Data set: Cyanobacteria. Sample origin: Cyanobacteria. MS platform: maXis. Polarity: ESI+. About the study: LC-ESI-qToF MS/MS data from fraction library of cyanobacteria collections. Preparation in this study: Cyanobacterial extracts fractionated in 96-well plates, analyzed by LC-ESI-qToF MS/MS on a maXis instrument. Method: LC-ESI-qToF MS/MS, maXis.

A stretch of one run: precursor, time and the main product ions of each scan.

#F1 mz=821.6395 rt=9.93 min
```text
148.983 51.9%
158.969 76.0%
213.151 50.6%
226.952 100.0%
229.148 58.2%
249.141 49.4%
261.089 45.6%
288.933 64.5%
300.919 45.6%
325.246 53.2%
341.168 46.8%
357.244 53.2%
358.844 46.8%
372.215 48.1%
411.217 64.5%
430.932 59.5%
461.826 53.2%
480.544 50.6%
488.739 50.6%
620.834 50.6%
658.058 65.8%
672.087 48.1%
685.884 48.1%
763.496 78.5%
764.499 64.5%
790.897 46.8%
818.423 46.8%
818.833 56.9%
```

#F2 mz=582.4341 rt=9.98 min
```text
174.167 100.0%
226.955 56.4%
242.846 65.4%
252.215 74.5%
272.190 89.1%
295.935 72.7%
298.305 65.4%
301.171 70.9%
309.897 70.9%
310.917 65.4%
312.259 90.9%
371.160 65.4%
379.912 76.3%
382.838 65.4%
425.193 80.0%
437.241 70.9%
447.898 63.6%
539.440 65.4%
561.469 69.1%
562.464 65.4%
569.641 70.9%
569.826 87.3%
579.935 92.7%
580.371 65.4%
580.413 98.2%
580.500 65.4%
```

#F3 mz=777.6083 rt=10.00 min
```text
95.090 14.7%
127.116 12.5%
185.043 12.7%
201.953 13.0%
216.898 12.7%
226.954 26.9%
236.932 12.2%
243.104 13.0%
311.261 16.6%
329.245 11.9%
340.256 14.7%
397.145 12.7%
400.805 13.6%
430.945 13.6%
437.191 14.4%
437.337 16.3%
466.524 13.3%
495.295 30.5%
522.596 18.0%
523.606 12.5%
551.254 13.9%
567.323 14.7%
651.374 100.0%
652.378 55.1%
748.571 12.2%
774.609 18.6%
774.875 19.9%
775.881 19.9%
```

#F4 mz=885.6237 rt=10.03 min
```text
158.964 4.5%
171.005 3.2%
299.282 3.0%
300.205 3.3%
410.477 9.0%
413.268 36.9%
414.273 18.7%
493.603 3.1%
494.564 13.6%
495.227 3.4%
495.302 100.0%
495.576 4.0%
496.304 30.6%
497.307 8.8%
602.280 3.9%
882.555 3.6%
883.465 3.1%
883.702 3.0%
```

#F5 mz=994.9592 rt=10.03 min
```text
158.964 3.3%
226.953 6.6%
288.923 4.9%
379.816 3.9%
396.685 4.0%
398.201 3.8%
430.914 8.0%
440.932 4.2%
453.381 3.5%
456.841 3.5%
472.413 3.4%
495.301 3.5%
497.315 3.5%
522.599 100.0%
522.719 3.7%
523.602 48.0%
524.394 3.3%
524.606 12.6%
525.434 3.5%
563.314 3.6%
566.677 3.8%
591.251 3.4%
605.580 3.4%
647.282 3.3%
701.447 3.5%
825.388 3.4%
886.798 4.4%
991.947 3.3%
```

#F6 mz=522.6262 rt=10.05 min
```text
99.042 24.0%
184.889 33.1%
242.292 27.3%
252.898 23.4%
270.318 100.0%
271.311 26.0%
284.875 27.3%
288.929 32.4%
298.010 36.4%
332.009 24.7%
345.326 27.3%
402.448 33.7%
413.264 43.5%
414.273 31.8%
423.972 32.4%
443.815 33.1%
451.383 34.4%
452.379 46.7%
462.065 27.3%
475.771 31.2%
481.325 36.4%
495.382 25.3%
498.869 36.4%
518.311 26.0%
519.354 30.5%
520.233 27.9%
520.588 29.9%
520.982 35.1%
```

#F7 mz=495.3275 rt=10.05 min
```text
70.018 12.2%
158.966 20.9%
161.002 14.1%
197.770 11.9%
226.954 100.0%
242.249 11.3%
242.282 11.3%
254.289 15.5%
268.967 11.6%
270.323 14.4%
270.948 10.7%
271.282 9.9%
271.335 12.2%
288.919 10.2%
289.931 11.3%
308.721 11.3%
323.146 11.3%
362.928 26.0%
369.223 10.5%
385.319 14.4%
417.735 11.0%
429.302 9.9%
490.496 12.4%
492.558 21.8%
493.431 17.2%
493.492 10.2%
493.547 16.7%
```

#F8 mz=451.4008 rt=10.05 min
```text
135.056 19.0%
184.889 22.8%
200.198 25.0%
224.080 23.9%
244.259 22.8%
259.029 22.3%
271.859 23.4%
363.791 22.3%
370.834 20.1%
385.179 19.6%
413.267 100.0%
413.342 23.9%
414.271 22.8%
443.283 20.7%
445.745 24.5%
448.514 26.6%
449.315 32.1%
449.357 30.4%
```

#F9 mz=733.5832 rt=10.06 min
```text
157.934 30.6%
190.938 27.8%
216.936 23.1%
226.056 34.1%
226.954 100.0%
242.924 20.8%
261.121 24.3%
276.108 28.9%
287.180 24.9%
305.171 31.2%
362.931 29.5%
394.338 22.5%
395.319 20.8%
430.917 25.4%
451.384 22.0%
465.068 25.4%
470.784 30.1%
479.258 20.8%
480.548 22.5%
508.012 22.0%
515.782 20.8%
523.604 37.0%
532.880 34.1%
541.333 27.8%
638.795 26.0%
639.449 25.4%
644.283 24.9%
731.273 22.5%
```

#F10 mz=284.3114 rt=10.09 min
```text
68.068 55.4%
109.100 60.8%
113.132 48.6%
121.833 59.4%
135.126 78.4%
148.988 48.6%
149.944 59.4%
163.150 52.7%
195.883 83.8%
198.969 48.6%
210.958 56.8%
221.046 50.0%
233.901 52.7%
237.174 51.3%
237.969 54.1%
239.139 62.1%
241.892 60.8%
245.249 77.0%
259.000 68.9%
262.251 64.9%
266.285 82.4%
267.282 54.1%
268.285 55.4%
280.309 100.0%
281.707 55.4%
```

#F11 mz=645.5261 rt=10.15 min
```text
103.052 38.8%
174.119 44.9%
226.951 63.3%
331.261 40.8%
362.921 45.9%
363.281 35.7%
371.161 28.6%
445.853 44.9%
456.856 35.7%
507.136 34.7%
611.438 36.7%
611.935 37.7%
642.471 41.8%
642.577 26.5%
643.380 47.0%
643.429 100.0%
```

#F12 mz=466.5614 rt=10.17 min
```text
143.089 49.4%
155.103 47.1%
158.976 47.1%
159.119 72.4%
221.125 40.2%
226.956 95.4%
230.003 47.1%
242.286 82.7%
258.296 66.7%
264.935 49.4%
284.985 46.0%
285.812 48.3%
311.169 55.1%
329.251 100.0%
334.314 40.2%
389.971 46.0%
391.324 40.2%
399.260 44.8%
400.824 50.6%
419.308 44.8%
423.155 57.5%
451.378 46.0%
458.776 51.7%
```

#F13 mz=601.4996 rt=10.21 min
```text
117.096 70.5%
131.072 68.2%
158.823 44.7%
173.152 51.7%
226.949 100.0%
242.939 45.9%
263.128 87.0%
271.134 50.6%
277.150 63.5%
283.091 65.8%
292.314 44.7%
372.172 47.0%
400.808 47.0%
401.857 54.1%
412.056 45.9%
455.790 71.7%
465.228 44.7%
490.155 54.1%
494.588 62.3%
521.390 45.9%
532.370 51.7%
532.783 49.4%
558.558 47.0%
569.935 56.4%
570.847 45.9%
580.500 45.9%
598.383 48.2%
599.337 54.1%
```

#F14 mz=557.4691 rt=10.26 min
```text
189.091 60.7%
216.924 91.8%
226.953 60.7%
234.186 75.5%
237.189 70.5%
238.262 78.7%
268.304 62.3%
278.210 78.7%
285.304 73.8%
305.175 60.7%
319.187 63.9%
339.243 65.6%
352.931 60.7%
361.187 100.0%
367.350 59.0%
413.259 72.2%
424.904 60.7%
464.230 59.0%
488.376 63.9%
489.247 62.3%
516.525 80.3%
522.493 60.7%
533.103 72.2%
554.361 60.7%
554.867 86.9%
555.408 63.9%
555.523 68.9%
555.584 59.0%
```

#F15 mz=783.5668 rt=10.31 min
```text
179.104 35.6%
226.954 74.1%
242.926 18.3%
284.904 17.3%
307.833 23.7%
313.268 19.1%
357.154 72.3%
372.179 29.9%
373.111 28.8%
385.192 22.7%
436.271 17.3%
447.906 20.2%
457.211 20.9%
471.227 28.4%
497.309 65.1%
508.880 17.3%
569.327 100.0%
569.435 17.6%
570.336 47.8%
571.334 21.6%
583.340 25.9%
611.373 19.1%
616.368 17.6%
641.389 22.3%
651.371 19.4%
674.806 17.3%
755.165 17.6%
779.604 19.4%
```

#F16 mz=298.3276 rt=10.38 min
```text
127.110 48.8%
184.887 100.0%
185.887 45.4%
207.755 59.3%
227.037 59.3%
271.143 43.0%
279.206 54.7%
291.887 41.9%
```

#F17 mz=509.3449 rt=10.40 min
```text
111.130 37.5%
155.071 35.7%
158.963 58.9%
226.949 52.7%
230.036 34.8%
256.270 42.0%
262.947 33.9%
270.322 33.0%
271.324 34.8%
284.296 34.8%
306.899 64.3%
371.167 37.5%
374.875 65.2%
395.804 42.8%
430.204 35.7%
438.255 33.9%
439.150 34.8%
470.324 33.9%
474.320 46.4%
492.560 41.1%
493.406 36.6%
494.198 38.4%
499.867 36.6%
507.314 87.5%
507.370 62.5%
507.407 100.0%
507.533 34.8%
507.597 36.6%
```

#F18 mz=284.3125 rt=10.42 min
```text
110.969 76.2%
133.077 63.5%
156.141 76.2%
177.120 68.3%
186.075 79.4%
191.948 66.7%
215.896 63.5%
220.064 57.1%
240.871 77.8%
243.140 82.6%
245.021 65.1%
259.015 60.3%
260.076 63.5%
261.894 73.0%
266.281 71.4%
268.982 77.8%
282.167 73.0%
282.282 100.0%
```

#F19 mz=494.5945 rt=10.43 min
```text
123.067 47.5%
137.098 29.5%
225.018 36.0%
226.848 34.4%
226.956 100.0%
229.267 36.9%
242.284 41.0%
270.243 28.7%
270.308 39.3%
288.925 31.1%
289.798 34.4%
294.945 60.7%
311.941 32.8%
320.005 45.1%
340.413 35.2%
357.148 45.9%
362.934 40.2%
374.794 32.0%
383.168 41.8%
397.385 34.4%
431.410 29.5%
447.358 37.7%
451.149 39.3%
453.810 32.0%
474.013 28.7%
491.371 36.9%
492.400 28.7%
492.548 55.7%
```

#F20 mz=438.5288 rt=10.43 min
```text
79.927 60.8%
101.022 64.6%
138.100 54.5%
149.021 60.8%
162.137 53.2%
182.983 57.0%
185.015 63.3%
214.259 100.0%
215.259 64.6%
226.950 46.9%
301.184 70.9%
354.716 64.6%
367.419 53.2%
371.167 51.9%
399.319 57.0%
400.342 48.1%
417.261 60.8%
```

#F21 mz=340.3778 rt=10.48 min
```text
125.133 35.5%
154.997 38.7%
189.083 30.6%
192.908 29.0%
193.195 29.8%
220.117 47.6%
321.312 22.6%
322.319 66.9%
323.327 62.9%
338.341 100.0%
```

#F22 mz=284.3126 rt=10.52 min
```text
97.101 78.2%
103.078 94.5%
109.100 72.7%
112.048 69.1%
118.961 89.1%
137.126 80.0%
158.966 89.1%
202.002 63.6%
211.124 76.4%
216.924 69.1%
221.222 70.9%
241.102 65.4%
241.161 63.6%
242.194 80.0%
244.874 100.0%
261.902 67.3%
268.300 67.3%
```

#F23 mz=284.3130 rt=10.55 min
```text
79.984 100.0%
93.070 73.1%
95.084 84.6%
148.916 78.8%
151.122 71.2%
192.869 69.2%
200.205 92.3%
202.002 86.6%
266.299 98.1%
282.189 76.9%
282.226 76.9%
```

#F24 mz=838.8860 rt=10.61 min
```text
158.970 23.0%
200.873 8.4%
226.954 100.0%
226.986 10.1%
227.955 10.6%
232.909 8.2%
242.941 8.6%
246.084 8.4%
294.943 8.7%
294.990 8.9%
319.155 9.3%
320.258 8.9%
362.928 18.1%
420.454 12.2%
424.478 8.6%
430.918 44.5%
431.964 8.4%
438.001 8.6%
438.501 8.7%
515.179 11.2%
566.890 20.9%
567.897 8.7%
575.132 8.6%
634.870 23.8%
702.860 19.8%
703.870 9.7%
767.529 9.3%
770.853 11.8%
```

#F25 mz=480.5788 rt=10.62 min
```text
106.952 30.6%
228.274 43.5%
230.172 29.8%
235.134 33.0%
289.182 33.0%
344.179 41.1%
352.180 29.8%
364.013 31.4%
365.191 37.1%
436.487 41.1%
441.301 100.0%
478.293 29.8%
```

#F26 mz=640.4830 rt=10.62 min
```text
153.931 46.4%
158.965 37.3%
214.151 36.4%
226.954 100.0%
242.925 35.4%
283.267 49.1%
289.270 40.0%
294.894 35.4%
311.295 34.5%
311.320 53.6%
362.925 42.7%
364.933 42.7%
369.061 35.4%
371.162 42.7%
468.535 40.9%
470.370 40.0%
488.328 40.0%
503.329 40.0%
504.920 44.5%
505.759 46.4%
509.365 36.4%
518.725 36.4%
526.750 46.4%
545.352 39.1%
607.900 37.3%
637.963 83.6%
638.390 41.8%
638.679 69.1%
```

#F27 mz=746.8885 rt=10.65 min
```text
115.117 40.4%
158.969 34.1%
216.996 24.5%
217.148 31.4%
226.952 50.0%
252.872 35.1%
273.204 29.3%
276.927 23.4%
285.134 35.1%
294.149 27.7%
359.268 25.5%
409.306 22.9%
430.909 22.3%
444.869 22.3%
456.835 23.9%
467.540 21.8%
470.121 24.5%
495.441 23.9%
528.774 21.8%
540.904 23.4%
566.868 25.5%
609.790 22.9%
637.354 26.1%
709.384 100.0%
711.388 26.1%
726.784 24.5%
744.479 30.3%
744.589 26.6%
```

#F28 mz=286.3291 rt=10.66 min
```text
117.982 8.1%
144.105 10.0%
146.123 8.7%
162.083 8.5%
220.930 7.9%
222.975 8.9%
226.956 7.5%
238.185 7.7%
242.848 7.7%
243.895 10.4%
244.886 6.9%
253.305 8.7%
268.307 9.4%
269.304 6.7%
278.229 8.9%
284.299 100.0%
284.327 20.2%
```

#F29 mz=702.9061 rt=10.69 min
```text
116.865 8.6%
158.965 45.5%
159.968 9.7%
162.109 7.9%
174.947 8.4%
226.953 60.6%
227.963 9.3%
235.143 8.4%
291.813 9.1%
294.936 14.4%
325.205 9.1%
344.788 9.3%
362.864 8.8%
362.927 43.1%
363.209 8.3%
363.940 9.1%
425.109 9.1%
430.916 100.0%
431.925 10.7%
434.987 8.3%
498.900 16.7%
566.893 16.3%
568.898 8.3%
570.940 8.8%
634.876 8.4%
657.549 8.8%
699.488 10.4%
700.053 8.1%
```

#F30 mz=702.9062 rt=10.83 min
```text
135.002 9.3%
144.012 10.2%
149.023 11.7%
158.965 42.5%
218.926 9.6%
226.881 9.3%
226.954 100.0%
242.922 8.5%
251.204 11.5%
362.928 21.7%
404.906 10.0%
430.918 77.5%
431.016 8.5%
432.925 12.5%
437.152 11.9%
498.892 13.0%
499.911 14.0%
501.393 8.7%
527.531 8.7%
539.942 8.7%
544.427 8.7%
566.887 13.4%
580.776 8.9%
634.878 17.8%
671.562 9.1%
699.584 10.2%
700.412 9.3%
701.394 18.3%
```

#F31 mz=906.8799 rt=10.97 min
```text
145.962 9.0%
226.953 100.0%
227.952 6.8%
228.960 8.1%
262.943 7.8%
284.343 7.1%
294.937 14.0%
362.928 30.8%
388.871 8.1%
403.169 6.8%
430.920 15.9%
431.909 8.1%
490.881 7.9%
494.569 7.0%
498.905 8.9%
548.138 6.8%
566.899 14.3%
575.246 7.1%
634.884 23.0%
702.877 16.3%
704.899 7.0%
770.834 8.7%
770.874 9.8%
803.567 7.8%
838.830 14.3%
843.424 7.3%
860.078 8.3%
869.018 8.1%
```

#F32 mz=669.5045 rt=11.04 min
```text
173.159 21.2%
226.953 100.0%
272.195 36.6%
336.929 22.6%
362.926 67.8%
363.245 26.4%
395.371 24.0%
430.917 51.4%
431.912 25.0%
498.900 40.4%
537.446 35.1%
557.319 21.2%
566.902 27.9%
584.006 26.9%
640.448 22.1%
647.600 24.5%
647.787 25.5%
648.071 21.6%
655.029 24.0%
658.558 25.0%
666.383 42.3%
666.432 25.5%
666.779 22.6%
666.986 46.2%
667.123 36.1%
667.398 31.2%
667.487 21.6%
667.786 23.6%
```

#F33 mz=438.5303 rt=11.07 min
```text
186.228 78.5%
189.003 56.9%
200.954 70.8%
214.246 67.7%
240.277 100.0%
242.284 49.2%
243.290 90.8%
252.257 86.2%
254.890 86.2%
272.319 63.1%
284.294 61.6%
285.302 63.1%
286.305 75.4%
301.174 78.5%
306.262 55.4%
312.692 63.1%
370.179 56.9%
371.166 64.6%
371.218 86.2%
372.167 93.9%
373.229 58.5%
385.362 63.1%
411.911 63.1%
416.170 63.1%
420.978 63.1%
421.456 55.4%
436.357 58.5%
```

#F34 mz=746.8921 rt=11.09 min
```text
97.028 9.4%
110.106 10.5%
158.966 9.8%
200.950 9.1%
216.928 9.6%
226.951 29.4%
263.132 11.1%
281.047 10.5%
318.230 8.5%
323.132 8.7%
414.978 10.2%
430.907 14.4%
447.898 10.5%
456.840 8.9%
472.907 15.5%
494.584 8.7%
607.622 10.0%
630.508 9.1%
658.450 8.9%
693.371 8.9%
694.354 9.1%
709.383 100.0%
710.372 13.9%
711.383 11.5%
725.344 9.1%
743.521 13.1%
743.624 9.1%
744.425 11.1%
```

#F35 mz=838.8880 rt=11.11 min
```text
118.125 8.7%
158.967 14.2%
159.038 7.8%
180.159 6.9%
222.897 7.3%
226.953 100.0%
227.959 10.1%
265.958 7.1%
277.188 8.5%
294.940 14.9%
304.969 7.6%
307.919 7.3%
362.924 23.6%
401.954 9.1%
430.918 19.4%
431.915 7.8%
443.389 7.3%
461.763 7.6%
498.899 8.2%
505.323 7.3%
566.894 59.1%
573.128 7.5%
604.895 7.3%
634.880 24.7%
636.878 7.8%
687.797 7.3%
702.861 48.7%
702.945 8.0%
```

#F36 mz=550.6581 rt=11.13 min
```text
158.965 3.4%
282.320 3.6%
307.114 4.3%
363.174 4.3%
441.218 12.8%
442.231 4.1%
464.527 3.9%
475.307 3.9%
497.281 100.0%
497.426 3.2%
498.285 30.2%
499.194 3.3%
548.356 3.3%
548.570 3.4%
```

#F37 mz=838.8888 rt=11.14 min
```text
158.966 10.4%
226.953 100.0%
228.966 7.2%
235.140 7.2%
294.940 11.3%
341.220 6.2%
362.930 15.1%
430.913 26.2%
431.905 6.2%
433.022 7.2%
437.946 8.6%
494.564 8.3%
498.895 11.0%
499.906 7.2%
553.437 6.8%
566.890 31.8%
567.895 9.7%
568.897 6.3%
571.168 6.2%
615.502 9.4%
634.876 18.2%
669.964 8.4%
702.868 27.1%
704.886 14.5%
730.543 8.3%
770.846 8.0%
836.705 6.6%
837.033 6.8%
```

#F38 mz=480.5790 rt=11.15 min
```text
198.113 78.3%
226.951 63.3%
228.277 66.7%
242.282 65.0%
259.281 61.7%
265.929 60.0%
326.889 100.0%
337.215 60.0%
371.154 58.3%
391.059 65.0%
421.273 71.6%
423.175 95.0%
441.286 91.7%
462.508 55.0%
464.808 58.3%
478.328 71.6%
```

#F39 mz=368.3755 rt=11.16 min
```text
64.969 7.3%
127.061 7.3%
219.875 7.4%
226.953 7.3%
252.877 7.3%
256.953 7.6%
271.025 6.8%
277.003 6.8%
282.318 100.0%
283.322 20.5%
284.147 6.4%
284.322 7.8%
298.320 6.3%
299.962 8.4%
301.173 8.1%
308.332 11.7%
309.332 16.0%
312.320 7.3%
313.922 6.6%
320.859 6.3%
324.336 6.8%
324.810 6.4%
326.343 67.0%
326.756 6.1%
327.347 27.5%
328.345 13.9%
365.392 6.4%
366.374 12.7%
```

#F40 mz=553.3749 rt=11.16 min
```text
158.965 5.4%
180.079 5.2%
255.301 4.8%
270.318 4.9%
283.964 4.5%
297.297 4.5%
323.291 5.1%
324.806 4.5%
385.154 5.9%
411.271 5.4%
420.906 5.1%
441.218 24.7%
441.288 4.9%
442.212 6.0%
450.502 4.5%
450.852 5.4%
465.530 6.1%
497.280 100.0%
498.283 35.4%
499.285 4.8%
506.565 5.0%
515.385 4.5%
550.630 24.9%
550.686 12.6%
551.209 5.6%
551.359 9.5%
551.632 16.7%
553.382 16.5%
```

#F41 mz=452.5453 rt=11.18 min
```text
165.161 75.9%
178.986 60.4%
212.082 81.0%
214.220 65.5%
218.914 77.6%
226.255 91.4%
231.093 91.4%
252.875 60.4%
256.299 67.2%
261.023 81.0%
262.040 77.6%
294.153 86.2%
294.938 67.2%
316.147 62.1%
327.930 77.6%
352.803 81.0%
370.315 72.4%
370.837 67.2%
386.149 75.9%
405.177 72.4%
408.391 63.8%
410.348 70.7%
412.284 69.0%
414.267 100.0%
415.876 86.2%
432.447 77.6%
449.350 91.4%
450.249 75.9%
```

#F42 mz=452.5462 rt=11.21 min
```text
158.962 66.2%
188.028 64.6%
188.060 56.9%
188.986 75.4%
216.928 90.8%
228.264 67.7%
229.272 76.9%
240.148 58.5%
254.277 60.0%
259.017 66.2%
282.316 60.0%
294.893 60.0%
298.319 63.1%
300.323 60.0%
352.387 72.3%
355.269 63.1%
372.338 75.4%
383.314 80.0%
399.774 72.3%
410.374 63.1%
412.808 72.3%
413.294 70.8%
436.364 75.4%
447.153 100.0%
450.234 69.2%
450.509 58.5%
450.746 92.3%
450.965 96.9%
```

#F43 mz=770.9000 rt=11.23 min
```text
158.964 21.5%
190.044 7.9%
226.951 100.0%
228.955 7.8%
268.230 6.3%
296.093 7.2%
337.096 6.7%
345.155 6.6%
362.925 41.8%
362.970 6.7%
430.917 29.0%
432.918 9.0%
474.382 7.5%
495.569 9.0%
498.904 56.9%
498.983 6.3%
499.988 11.3%
566.890 52.0%
568.880 11.5%
571.422 7.0%
609.398 6.4%
631.132 7.3%
634.400 8.8%
634.879 16.3%
681.526 6.7%
702.861 19.0%
767.508 11.0%
768.517 7.0%
```

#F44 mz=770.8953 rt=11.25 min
```text
158.963 32.9%
161.044 10.7%
226.953 100.0%
227.951 9.5%
339.362 10.1%
351.215 10.9%
362.927 33.7%
370.682 11.9%
379.921 9.7%
410.177 10.3%
430.915 63.4%
430.999 9.1%
441.287 8.9%
444.314 11.1%
495.869 9.3%
498.899 68.1%
523.583 9.7%
559.486 9.3%
566.889 41.6%
566.961 10.3%
607.289 9.3%
633.417 9.1%
634.409 21.6%
634.879 19.4%
636.860 15.0%
702.398 18.6%
702.858 16.0%
766.476 8.9%
```

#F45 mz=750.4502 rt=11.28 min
```text
151.075 6.7%
158.966 12.0%
226.951 11.8%
270.311 6.7%
294.949 8.4%
345.127 6.6%
350.873 6.6%
362.929 10.8%
388.878 9.1%
430.917 9.9%
456.841 6.6%
566.885 6.7%
610.865 7.2%
645.546 8.4%
654.408 7.6%
683.519 6.7%
693.348 11.4%
695.330 7.2%
709.377 100.0%
709.657 7.6%
710.385 50.4%
711.380 71.2%
712.201 7.5%
712.383 33.3%
746.724 7.0%
746.845 31.5%
747.851 23.7%
748.862 9.9%
```

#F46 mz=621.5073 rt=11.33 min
```text
138.032 43.7%
142.938 40.5%
155.028 34.9%
158.965 36.5%
180.036 37.3%
198.051 58.7%
198.962 34.9%
209.081 38.9%
211.056 100.0%
253.105 37.3%
257.055 35.7%
281.131 66.7%
284.823 44.4%
340.355 66.7%
407.280 96.0%
408.284 53.2%
409.318 35.7%
423.312 37.3%
461.047 44.4%
478.357 59.5%
486.774 35.7%
488.778 44.4%
493.545 56.3%
521.140 36.5%
521.572 36.5%
603.452 56.3%
619.436 80.1%
619.935 41.3%
```

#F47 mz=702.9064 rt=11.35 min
```text
158.965 27.9%
158.992 9.1%
226.954 100.0%
228.956 9.1%
294.935 23.4%
296.946 10.1%
328.123 10.7%
362.928 34.3%
371.169 10.7%
430.913 60.4%
431.909 30.1%
495.377 10.1%
498.902 28.7%
518.841 10.5%
524.964 11.1%
566.887 16.0%
580.419 9.7%
634.408 12.9%
634.893 16.4%
635.431 10.1%
669.467 10.3%
669.965 17.6%
698.991 50.1%
699.477 35.4%
699.550 11.5%
700.000 10.9%
700.490 16.2%
701.390 11.1%
```

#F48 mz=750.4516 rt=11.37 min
```text
693.348 4.1%
709.381 100.0%
710.384 51.3%
711.382 50.7%
712.383 19.5%
713.384 4.9%
746.845 5.2%
747.848 3.8%
```

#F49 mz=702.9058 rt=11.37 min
```text
90.975 7.3%
111.046 9.1%
136.119 9.0%
158.966 26.1%
177.042 7.5%
224.030 7.8%
226.954 100.0%
227.957 8.5%
362.929 31.3%
366.095 9.0%
430.913 45.9%
431.924 11.0%
498.905 16.0%
498.967 7.5%
566.895 15.3%
634.398 14.5%
635.402 10.5%
636.412 11.2%
669.977 16.1%
695.993 7.8%
698.992 61.6%
699.093 8.0%
699.330 8.7%
699.488 41.4%
699.766 12.3%
699.990 20.3%
700.509 8.8%
700.999 7.8%
```

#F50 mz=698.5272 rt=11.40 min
```text
158.957 9.2%
209.151 11.9%
218.911 11.4%
226.954 100.0%
226.997 10.1%
227.965 9.2%
243.173 9.2%
286.905 9.4%
292.959 10.7%
312.306 10.5%
357.166 10.5%
362.928 25.1%
422.879 9.4%
429.369 9.4%
430.917 42.5%
483.226 9.6%
488.871 9.6%
498.906 14.1%
566.889 34.7%
601.283 11.4%
632.375 9.4%
658.573 10.5%
669.469 9.4%
675.966 9.8%
687.489 10.1%
694.473 10.5%
695.554 13.6%
696.013 19.5%
```

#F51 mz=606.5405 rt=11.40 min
```text
158.966 100.0%
164.915 36.8%
173.078 37.7%
187.191 38.6%
202.962 36.0%
210.942 38.6%
239.094 39.5%
252.884 42.1%
265.955 70.2%
265.977 38.6%
268.312 43.8%
268.991 38.6%
281.050 50.0%
282.316 97.4%
299.067 56.1%
335.190 39.5%
355.063 38.6%
396.924 36.8%
472.816 40.3%
473.911 38.6%
488.361 40.3%
521.451 39.5%
569.475 45.6%
590.665 36.8%
603.407 95.6%
603.541 66.6%
604.410 48.2%
604.541 42.1%
```
